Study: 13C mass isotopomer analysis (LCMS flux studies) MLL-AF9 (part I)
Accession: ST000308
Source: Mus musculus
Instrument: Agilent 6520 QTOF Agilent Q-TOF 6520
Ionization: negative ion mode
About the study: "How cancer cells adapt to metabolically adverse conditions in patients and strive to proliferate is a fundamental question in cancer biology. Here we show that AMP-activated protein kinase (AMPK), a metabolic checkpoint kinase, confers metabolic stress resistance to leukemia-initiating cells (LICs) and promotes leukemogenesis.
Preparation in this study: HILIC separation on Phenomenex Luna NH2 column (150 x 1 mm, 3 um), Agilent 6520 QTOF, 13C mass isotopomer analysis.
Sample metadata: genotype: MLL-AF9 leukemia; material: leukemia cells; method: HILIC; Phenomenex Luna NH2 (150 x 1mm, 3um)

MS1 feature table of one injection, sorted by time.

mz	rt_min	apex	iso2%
701.173	28.86	2.1e3	-
331.100	28.86	1.8e3	-
446.234	28.88	2.1e3	-
600.234	28.88	1.5e3	-
565.227	28.88	1.5e3	-
444.240	28.90	4.9e3	-
676.494	28.90	2.8e3	-
703.516	28.90	1.6e3	-
713.204	28.91	5.1e3	-
697.481	28.91	3.4e3	-
326.034	28.91	3.0e3	-
331.105	28.91	1.7e3	-
289.057	28.93	2.5e3	-
366.267	28.93	1.5e3	-
673.251	28.95	3.1e3	46
921.192	28.95	2.1e3	-
764.549	28.96	2.9e3	-
618.422	28.96	2.2e3	-
417.321	28.98	4.8e3	-
779.556	28.98	1.5e3	-
329.091	29.00	2.1e3	-
662.517	29.00	1.3e3	-
561.316	29.00	1.3e3	-
769.535	29.01	3.0e3	-
856.279	29.03	2.0e3	-
691.488	29.03	1.5e3	-
328.032	29.03	1.5e3	-
1045.209	29.03	1.4e3	99
661.516	29.05	3.1e3	-
678.476	29.05	2.5e3	-
681.495	29.05	1.3e3	-
501.257	29.05	1.2e3	-
617.418	29.06	5.6e3	-
742.530	29.06	1.8e3	-
605.453	29.06	1.5e3	-
846.636	29.06	1.4e3	-
644.436	29.06	1.4e3	-
973.215	29.06	1.3e3	-
772.203	29.08	2.4e3	-
677.498	29.08	2.0e3	-
878.601	29.08	1.7e3	-
259.920	29.08	1.4e3	-
780.532	29.08	1.4e3	-
659.516	29.10	3.2e3	-
467.128	29.10	1.7e3	-
845.609	29.10	1.5e3	-
518.270	29.10	1.3e3	-
855.277	29.11	3.8e3	-
922.193	29.11	1.6e3	-
328.036	29.11	1.3e3	-
329.093	29.11	1.3e3	-
619.434	29.15	1.4e3	-
423.091	29.16	1.7e3	-
769.194	29.18	5.5e3	80
840.567	29.18	2.2e3	-
459.019	29.18	1.3e3	-
711.464	29.18	1.3e3	-
1027.197	29.20	5.8e3	-
391.291	29.20	3.7e3	-
775.169	29.20	2.1e3	-
677.504	29.20	1.7e3	-
643.433	29.21	3.1e3	-
983.278	29.21	1.5e3	-
981.152	29.21	1.4e3	75
1029.196	29.23	4.9e3	-
972.227	29.23	2.1e3	31
297.151	29.23	1.6e3	-
600.231	29.23	1.4e3	-
846.605	29.23	1.3e3	-
751.456	29.23	1.3e3	-
659.526	29.25	2.8e3	-
573.476	29.25	1.4e3	-
751.474	29.26	1.4e3	-
1031.196	29.28	1.9e3	-
981.277	29.28	1.8e3	-
593.126	29.28	1.5e3	-
971.228	29.30	4.4e3	-
923.190	29.31	1.8e3	-
193.053	29.31	1.3e3	-
603.297	29.33	1.3e3	-
1028.199	29.35	4.5e3	-
921.524	29.36	1.3e3	75
329.286	29.43	1.4e3	-
867.576	29.45	1.5e3	-
271.159	29.45	1.4e3	-
680.472	29.45	1.3e3	-
737.210	29.46	2.4e3	-
519.261	29.50	1.7e3	-
600.232	29.50	1.7e3	-
171.137	29.50	1.5e3	-
466.132	29.51	2.8e3	-
771.193	29.53	2.5e3	-
739.205	29.53	1.8e3	-
339.199	29.55	1.6e3	-
603.296	29.55	1.5e3	-
783.246	29.56	3.8e3	70
773.154	29.56	2.5e3	-
391.297	29.58	3.0e3	-
235.180	29.58	2.7e3	-
738.210	29.60	1.8e3	-
804.566	29.60	1.3e3	-
59.014	29.61	4.0e3	-
725.506	29.61	2.6e3	-
846.511	29.61	2.0e3	-
211.079	29.61	1.4e3	-
366.265	29.63	2.0e3	-
679.487	29.63	1.3e3	-
888.622	29.65	1.4e3	-
274.049	29.66	1.4e3	-
846.646	29.66	1.4e3	-
330.078	29.68	1.2e3	-
791.553	29.70	4.5e3	-
289.058	29.71	2.3e3	-
775.148	29.76	1.6e3	-
1043.246	29.76	1.3e3	-
330.977	29.78	1.3e3	-
795.309	29.80	3.3e3	-
598.540	29.80	1.4e3	-
846.515	29.81	2.4e3	-
846.634	29.81	1.6e3	-
892.601	29.81	1.5e3	-
466.139	29.83	2.3e3	-
1041.247	29.85	1.4e3	-
848.509	29.86	1.5e3	-
891.594	29.88	4.9e3	-
862.482	29.88	1.3e3	-
370.242	29.90	1.5e3	-
578.500	29.90	1.3e3	-
467.132	29.91	1.3e3	-
443.241	29.93	3.3e3	-
796.314	29.95	1.3e3	-
845.607	29.96	2.2e3	-
479.173	29.96	1.4e3	-
762.559	29.98	4.1e3	-
764.553	30.00	2.4e3	-
423.091	30.00	1.7e3	-
329.093	30.01	1.4e3	-
271.153	30.03	1.4e3	-
679.481	30.06	1.7e3	-
763.562	30.08	2.2e3	-
683.587	30.08	1.8e3	-
171.137	30.11	1.6e3	-
157.122	30.13	3.1e3	-
593.257	30.15	1.7e3	-
771.541	30.15	1.5e3	-
443.235	30.16	3.2e3	-
698.172	30.16	1.3e3	-
1101.334	30.20	2.3e3	70
329.090	30.20	1.4e3	-
261.055	30.21	1.8e3	-
814.563	30.23	3.3e3	-
687.607	30.23	1.3e3	-
227.200	30.23	1.3e3	-
518.277	30.25	1.9e3	-
768.532	30.28	5.6e3	-
892.252	30.28	3.2e3	-
445.231	30.30	1.9e3	-
815.567	30.30	1.8e3	-
949.218	30.30	1.5e3	-
751.531	30.31	1.5e3	-
865.601	30.31	1.3e3	-
516.150	30.31	1.2e3	-
331.101	30.35	1.3e3	-
329.089	30.36	1.5e3	-
951.218	30.36	1.3e3	-
849.611	30.38	4.4e3	-
444.246	30.38	1.5e3	-
852.515	30.40	1.5e3	-
330.080	30.40	1.3e3	-
906.302	30.41	1.4e3	-
345.087	30.43	2.6e3	-
890.254	30.45	5.7e3	-
441.262	30.45	2.6e3	-
303.231	30.45	1.4e3	-
849.612	30.46	4.8e3	-
271.152	30.46	1.3e3	-
893.252	30.48	1.8e3	-
660.536	30.48	1.7e3	-
905.304	30.50	2.0e3	-
297.151	30.50	1.3e3	-
904.305	30.53	2.1e3	-
681.540	30.53	1.3e3	-
891.251	30.55	5.9e3	-
770.541	30.55	3.3e3	-
443.235	30.56	3.3e3	-
441.268	30.56	2.2e3	-
850.609	30.58	3.1e3	-
407.155	30.58	1.6e3	-
903.303	30.60	2.6e3	-
525.141	30.60	1.4e3	-
687.589	30.61	1.4e3	-
143.108	30.63	1.7e3	-
854.508	30.65	1.3e3	-
798.552	30.66	2.7e3	-
439.281	30.68	1.4e3	-
331.097	30.68	1.2e3	-
345.089	30.71	2.8e3	-
864.615	30.73	2.2e3	-
852.509	30.73	1.7e3	-
803.566	30.76	2.3e3	-
